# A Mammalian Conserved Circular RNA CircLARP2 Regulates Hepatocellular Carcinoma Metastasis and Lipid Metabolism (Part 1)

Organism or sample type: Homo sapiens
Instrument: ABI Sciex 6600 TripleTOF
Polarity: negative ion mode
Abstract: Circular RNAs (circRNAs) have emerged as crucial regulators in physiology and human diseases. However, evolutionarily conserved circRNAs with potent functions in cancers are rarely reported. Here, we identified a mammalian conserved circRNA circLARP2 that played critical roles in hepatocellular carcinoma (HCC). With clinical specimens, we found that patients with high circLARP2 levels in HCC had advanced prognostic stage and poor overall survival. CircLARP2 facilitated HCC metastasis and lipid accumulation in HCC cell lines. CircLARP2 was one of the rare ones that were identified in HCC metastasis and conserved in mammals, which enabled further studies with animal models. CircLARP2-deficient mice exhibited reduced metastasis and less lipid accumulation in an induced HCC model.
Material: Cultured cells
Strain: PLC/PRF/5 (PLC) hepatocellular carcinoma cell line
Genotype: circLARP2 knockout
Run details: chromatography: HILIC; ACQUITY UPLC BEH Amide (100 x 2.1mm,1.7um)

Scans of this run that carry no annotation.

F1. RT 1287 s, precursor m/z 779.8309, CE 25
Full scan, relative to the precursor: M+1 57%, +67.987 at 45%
[102.956,130]
[112.985,1000]
[147.852,120]
[180.973,222]
[248.961,447]
[316.951,174]
[517.506,140]
[538.521,115]
[678.722,131]
[685.919,116]

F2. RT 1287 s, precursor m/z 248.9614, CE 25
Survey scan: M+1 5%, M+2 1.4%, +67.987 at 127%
[112.985,1000]

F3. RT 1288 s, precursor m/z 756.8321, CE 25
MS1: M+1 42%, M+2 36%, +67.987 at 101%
[100.992,127]
[112.985,1000]
[129.975,120]
[154.134,100]
[175.197,95]
[180.974,218]
[248.961,363]
[280.921,440]
[290.951,191]
[316.950,179]
[346.925,99]
[348.908,433]
[400.919,101]
[416.896,587]
[432.832,98]
[484.886,220]
[546.973,123]

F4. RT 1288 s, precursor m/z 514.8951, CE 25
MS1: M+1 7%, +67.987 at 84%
[174.956,1000]
[242.944,645]
[310.932,109]

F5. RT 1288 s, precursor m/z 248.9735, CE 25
[112.985,1000]
[180.912,46]
[248.974,382]

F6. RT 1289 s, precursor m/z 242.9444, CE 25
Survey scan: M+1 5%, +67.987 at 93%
[146.961,266]
[174.956,1000]

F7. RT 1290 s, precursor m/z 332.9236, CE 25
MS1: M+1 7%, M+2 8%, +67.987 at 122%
[112.985,1000]
[180.973,90]
[265.148,50]

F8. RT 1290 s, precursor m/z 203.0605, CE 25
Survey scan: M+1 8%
[114.938,66]
[118.966,88]
[156.999,64]
[158.997,59]
[160.893,41]
[161.013,1000]
[203.060,312]

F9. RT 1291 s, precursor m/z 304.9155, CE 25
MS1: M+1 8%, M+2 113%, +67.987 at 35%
[146.961,166]
[174.956,1000]

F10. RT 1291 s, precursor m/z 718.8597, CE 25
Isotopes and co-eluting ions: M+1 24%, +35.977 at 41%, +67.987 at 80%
[102.956,48]
[112.985,247]
[174.956,528]
[226.966,53]
[242.944,1000]
[310.932,453]
[378.866,70]
[378.920,294]
[446.845,96]

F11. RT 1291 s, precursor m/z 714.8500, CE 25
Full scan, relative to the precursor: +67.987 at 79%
[102.956,713]
[112.985,1000]
[180.974,226]
[222.963,167]
[238.932,795]
[248.962,388]
[290.951,529]
[304.921,141]
[306.919,824]
[358.938,172]
[374.854,192]
[374.918,469]
[442.834,181]
[517.658,156]
[625.627,186]

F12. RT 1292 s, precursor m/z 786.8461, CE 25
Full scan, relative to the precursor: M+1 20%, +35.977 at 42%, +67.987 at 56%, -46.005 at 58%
[102.957,81]
[112.985,518]
[174.956,427]
[226.967,121]
[242.944,1000]
[257.746,76]
[310.933,516]
[378.870,98]
[378.919,384]
[446.850,114]
[446.912,110]

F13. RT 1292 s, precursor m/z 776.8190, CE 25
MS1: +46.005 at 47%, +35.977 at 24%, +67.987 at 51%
[102.956,371]
[112.985,1000]
[141.879,206]
[174.957,292]
[197.857,195]
[199.981,212]
[216.943,233]
[242.945,483]
[251.231,195]
[284.933,728]
[294.845,186]
[300.907,516]
[352.920,747]
[368.894,429]
[378.923,355]
[436.896,371]
[491.255,229]
[492.088,219]
[551.573,231]
[741.478,214]

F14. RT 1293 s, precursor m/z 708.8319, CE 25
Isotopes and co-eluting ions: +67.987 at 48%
[102.956,199]
[112.985,1000]
[164.927,182]
[174.956,421]
[191.133,160]
[203.177,172]
[214.049,338]
[216.945,185]
[232.917,338]
[242.944,379]
[284.932,792]
[300.907,465]
[304.922,176]
[310.936,152]
[331.234,167]
[352.921,374]
[368.898,375]

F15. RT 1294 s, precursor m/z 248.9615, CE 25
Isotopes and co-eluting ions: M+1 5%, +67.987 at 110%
[112.985,1000]
[180.912,155]

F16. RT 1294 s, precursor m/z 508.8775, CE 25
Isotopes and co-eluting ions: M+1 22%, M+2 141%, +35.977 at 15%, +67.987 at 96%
[112.985,62]
[174.956,428]
[204.134,42]
[213.799,124]
[236.938,52]
[304.915,1000]

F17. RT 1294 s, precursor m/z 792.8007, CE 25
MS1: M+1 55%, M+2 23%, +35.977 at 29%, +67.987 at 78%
[98.028,137]
[102.957,131]
[112.985,1000]
[129.975,144]
[150.045,136]
[173.006,149]
[180.973,267]
[248.962,833]
[293.131,126]
[304.915,142]
[307.700,115]
[316.891,306]
[316.950,598]
[384.879,588]
[434.177,150]
[452.863,591]
[520.851,200]

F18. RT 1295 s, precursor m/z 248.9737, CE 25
[112.985,1000]
[180.912,190]
[248.974,549]

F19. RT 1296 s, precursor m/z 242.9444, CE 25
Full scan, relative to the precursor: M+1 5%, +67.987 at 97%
[146.961,257]
[174.956,1000]

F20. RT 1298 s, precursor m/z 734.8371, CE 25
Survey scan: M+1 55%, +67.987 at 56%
[102.956,317]
[112.985,811]
[129.975,223]
[166.920,186]
[174.956,630]
[216.760,272]
[242.943,1000]
[258.930,324]
[310.933,438]
[326.921,641]
[394.907,406]

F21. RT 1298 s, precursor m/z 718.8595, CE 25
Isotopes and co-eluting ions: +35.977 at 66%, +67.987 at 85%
[112.985,437]
[127.926,81]
[129.091,84]
[129.975,94]
[174.956,705]
[216.142,141]
[242.944,1000]
[270.800,83]
[273.770,106]
[310.933,488]
[378.864,134]
[378.920,364]
[446.847,239]
[483.905,84]
[546.745,85]
[659.569,90]
[702.509,88]

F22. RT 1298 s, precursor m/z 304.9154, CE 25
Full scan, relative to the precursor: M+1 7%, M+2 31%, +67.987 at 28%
[146.961,165]
[174.956,1000]

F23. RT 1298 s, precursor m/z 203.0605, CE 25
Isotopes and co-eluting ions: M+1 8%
[114.938,53]
[118.966,81]
[156.999,91]
[161.013,1000]
[203.061,294]

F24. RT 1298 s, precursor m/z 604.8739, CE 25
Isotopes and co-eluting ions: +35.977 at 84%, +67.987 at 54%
[112.985,1000]
[174.957,124]
[180.973,343]
[214.219,296]
[231.996,120]
[248.900,247]
[248.961,604]
[264.943,243]
[301.908,138]
[316.888,413]
[316.951,200]
[342.892,137]
[384.873,242]
[400.852,224]

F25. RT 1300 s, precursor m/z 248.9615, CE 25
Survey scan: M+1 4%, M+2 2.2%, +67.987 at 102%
[112.985,1000]
[180.912,376]

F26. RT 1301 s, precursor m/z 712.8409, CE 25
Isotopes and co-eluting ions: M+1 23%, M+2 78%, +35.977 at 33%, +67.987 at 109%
[102.956,78]
[112.985,325]
[174.956,171]
[212.869,58]
[217.881,121]
[219.186,66]
[225.250,75]
[288.937,113]
[304.915,1000]
[372.904,177]
[394.686,74]
[440.834,112]
[440.897,96]
[508.820,98]

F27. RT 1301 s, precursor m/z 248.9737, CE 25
[112.985,1000]
[180.912,443]
[248.974,741]

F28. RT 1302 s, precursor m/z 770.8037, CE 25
[95.928,249]
[112.985,1000]
[174.957,215]
[226.966,344]
[248.960,251]
[278.915,417]
[304.917,481]
[362.878,303]
[414.890,406]
[430.876,270]
[684.263,231]
[738.105,213]

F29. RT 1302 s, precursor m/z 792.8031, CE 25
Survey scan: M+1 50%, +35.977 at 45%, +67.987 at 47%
[102.956,386]
[112.985,945]
[248.962,586]
[316.890,522]
[322.974,232]
[384.879,1000]
[395.910,293]
[452.864,541]
[520.854,620]

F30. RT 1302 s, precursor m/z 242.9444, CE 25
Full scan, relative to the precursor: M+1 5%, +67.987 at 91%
[146.961,269]
[174.956,1000]

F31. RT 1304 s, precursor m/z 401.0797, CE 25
[103.854,55]
[112.985,1000]
[120.888,56]
[170.975,67]
[174.956,80]
[180.973,192]
[214.146,147]
[219.086,55]
[248.900,403]
[248.961,100]
[264.878,113]
[264.940,241]
[277.196,64]
[307.024,83]
[313.100,306]
[328.897,61]
[331.109,440]
[333.004,179]
[357.089,492]

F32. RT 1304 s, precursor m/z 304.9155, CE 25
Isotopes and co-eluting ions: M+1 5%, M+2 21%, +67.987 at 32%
[146.961,164]
[174.956,1000]

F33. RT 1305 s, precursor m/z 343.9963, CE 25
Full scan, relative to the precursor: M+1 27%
[92.876,100]
[103.920,157]
[191.946,99]
[214.020,179]
[214.045,146]
[227.984,107]
[256.016,183]
[300.006,650]
[343.995,1000]

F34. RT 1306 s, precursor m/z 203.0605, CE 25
[114.938,56]
[118.965,76]
[156.999,92]
[158.998,46]
[161.013,1000]
[203.060,232]

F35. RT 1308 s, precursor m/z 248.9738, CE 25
[112.985,1000]
[180.912,771]
[198.923,52]
[248.974,855]

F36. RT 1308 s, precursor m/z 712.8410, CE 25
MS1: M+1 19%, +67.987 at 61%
[82.957,58]
[90.998,56]
[112.985,237]
[146.966,75]
[170.087,61]
[174.956,146]
[199.009,61]
[214.967,123]
[214.987,101]
[288.938,106]
[304.915,1000]
[372.906,186]
[440.832,150]
[440.894,116]
[453.370,65]
[604.821,72]

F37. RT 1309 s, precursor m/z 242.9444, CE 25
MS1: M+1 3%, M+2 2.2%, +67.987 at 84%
[146.961,257]
[174.956,1000]

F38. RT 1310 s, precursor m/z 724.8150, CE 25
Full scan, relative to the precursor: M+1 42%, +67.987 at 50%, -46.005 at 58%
[102.956,200]
[112.985,819]
[248.962,291]
[262.203,177]
[301.908,210]
[304.915,240]
[316.889,572]
[384.875,1000]
[452.864,514]
[452.934,152]
[474.790,244]
[474.871,150]

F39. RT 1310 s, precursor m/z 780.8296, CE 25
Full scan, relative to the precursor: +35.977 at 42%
[76.049,102]
[112.985,478]
[304.915,1000]
[346.807,112]
[372.906,208]
[438.283,138]
[440.831,125]
[440.892,206]
[508.815,165]
[549.067,132]
[760.609,132]

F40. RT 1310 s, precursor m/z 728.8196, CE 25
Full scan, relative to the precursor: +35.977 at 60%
[102.956,388]
[112.985,954]
[174.956,604]
[252.916,371]
[304.916,1000]
[352.798,251]
[372.909,249]
[374.119,274]
[388.891,557]
[406.854,297]
[456.813,327]
[456.878,373]
